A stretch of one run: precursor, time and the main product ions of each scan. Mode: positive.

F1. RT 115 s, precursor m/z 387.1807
105.0583	999
77.0297	525
79.0453	497
103.0426	266
91.0443	114
106.0610	113
51.0170	66
80.0485	58
78.0340	48
167.0481	28
93.0604	26
65.0294	21

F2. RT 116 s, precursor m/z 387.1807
105.0587	999
77.0309	796
79.0455	587
103.0438	249
106.0614	100
91.0442	94
65.0319	56
93.0575	39
69.0268	36
78.0336	30
80.0484	30
57.0259	27
55.0467	26
51.0181	24

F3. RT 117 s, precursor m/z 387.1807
105.0584	999
79.0453	507
77.0299	431
103.0427	116
106.0612	56
91.0437	42
93.0579	32
51.0169	32
65.0301	32
104.0458	25

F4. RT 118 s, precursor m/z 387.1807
105.0582	999
77.0301	601
79.0451	530
103.0425	292
91.0446	82
80.0493	71
78.0327	59
51.0172	58
65.0297	53
106.0622	50
130.0521	28
53.0337	27
69.0255	22

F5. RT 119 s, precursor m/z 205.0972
115.0418	999
89.0299	807
77.0305	630
91.0440	504
90.0366	428
65.0318	267
51.0168	260
66.0368	136
76.0213	130
117.0450	126
130.0524	100
75.0161	99
132.0499	85
118.0444	81
126.0290	74
116.0405	69
142.0505	65
101.0290	58
102.0344	56
128.0386	53
64.0230	48
106.0520	35
63.0146	32
131.0505	30
78.0375	28
68.0437	28
62.0089	23
164.0394	23
67.0332	20

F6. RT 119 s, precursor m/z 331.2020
115.0411	999
118.0513	693
117.0449	622
91.0439	616
130.0505	359
57.0628	301
143.0552	270
132.0651	213
142.0490	140
116.0393	117
92.0465	104
131.0553	100
140.0333	85
79.0453	72
170.0408	70
89.0268	70
88.0658	67
119.0544	66
55.0466	55
120.0604	54
103.0411	49
128.0327	47
127.0389	44
63.0142	42
77.0275	41
146.0434	40
141.0386	39
90.0228	37
67.0468	36
70.0560	35
101.0288	33
65.0285	31
128.0452	24
169.0592	24
129.0428	23
133.0611	23

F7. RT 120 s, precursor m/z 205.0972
115.0419	999
91.0432	717
77.0284	586
89.0271	484
65.0303	444
51.0165	260
90.0358	188
130.0506	170
116.0383	160
117.0455	138
63.0147	126
87.0125	114
142.0498	114
103.0410	98
140.0308	91
141.0428	82
92.0371	76
64.0225	66
101.0305	44
191.0165	43
75.0137	40
102.0331	31
113.0250	28
61.0052	21
154.0488	20

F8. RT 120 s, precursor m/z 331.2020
118.0508	999
115.0399	965
117.0425	765
91.0434	558
57.0632	548
130.0488	312
143.0547	310
132.0646	297
77.0291	272
142.0502	221
144.0604	200
158.0652	106
146.0413	94
92.0471	91
116.0465	89
127.0411	89
103.0421	76
70.0571	61
80.0460	48
89.0283	47
67.0456	44
119.0527	44
141.0430	42
131.0549	41
170.0424	41
119.8827	39
157.0573	39
168.0521	32
159.0760	27
81.0558	24
171.0369	23
55.0464	21

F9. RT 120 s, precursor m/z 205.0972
115.0403	999
91.0429	861
89.0276	781
77.0285	719
90.0344	559
65.0286	514
117.0450	421
51.0165	400
142.0453	252
75.0130	127
103.0411	105
63.0151	103
116.0402	102
93.0461	101
141.0405	87
102.0309	85
140.0325	84
114.0312	69
66.0329	62
131.0490	54
64.0227	48
89.9481	44
113.0245	44
129.0385	40

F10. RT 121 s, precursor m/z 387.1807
105.0578	999
77.0300	416
79.0452	396
103.0421	203
106.0611	92
91.0433	55
65.0316	53
104.0470	45
51.0165	42
80.0487	35
78.0334	29

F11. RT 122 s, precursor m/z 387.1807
105.0580	999
77.0298	474
79.0447	457
103.0420	139
91.0441	117
106.0619	54
78.0324	42
80.0478	37
81.0228	28
51.0182	26
53.0314	21
78.0571	20

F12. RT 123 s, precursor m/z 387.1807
105.0583	999
79.0457	501
77.0297	373
103.0422	184
65.0318	67
106.0583	49
91.0444	44
53.0314	34
78.0338	31
51.0146	22

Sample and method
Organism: Antarctic bacteria
Instrument: Agilent QTOF
Preparation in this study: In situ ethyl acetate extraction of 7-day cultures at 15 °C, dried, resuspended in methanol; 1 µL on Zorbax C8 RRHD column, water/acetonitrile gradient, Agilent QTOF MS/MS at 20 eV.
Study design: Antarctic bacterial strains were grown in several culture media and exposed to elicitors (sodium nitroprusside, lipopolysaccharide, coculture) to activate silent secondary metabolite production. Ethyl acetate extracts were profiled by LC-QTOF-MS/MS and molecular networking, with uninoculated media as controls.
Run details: treatment: lipopolysaccharide (LPS); medium: M2
Data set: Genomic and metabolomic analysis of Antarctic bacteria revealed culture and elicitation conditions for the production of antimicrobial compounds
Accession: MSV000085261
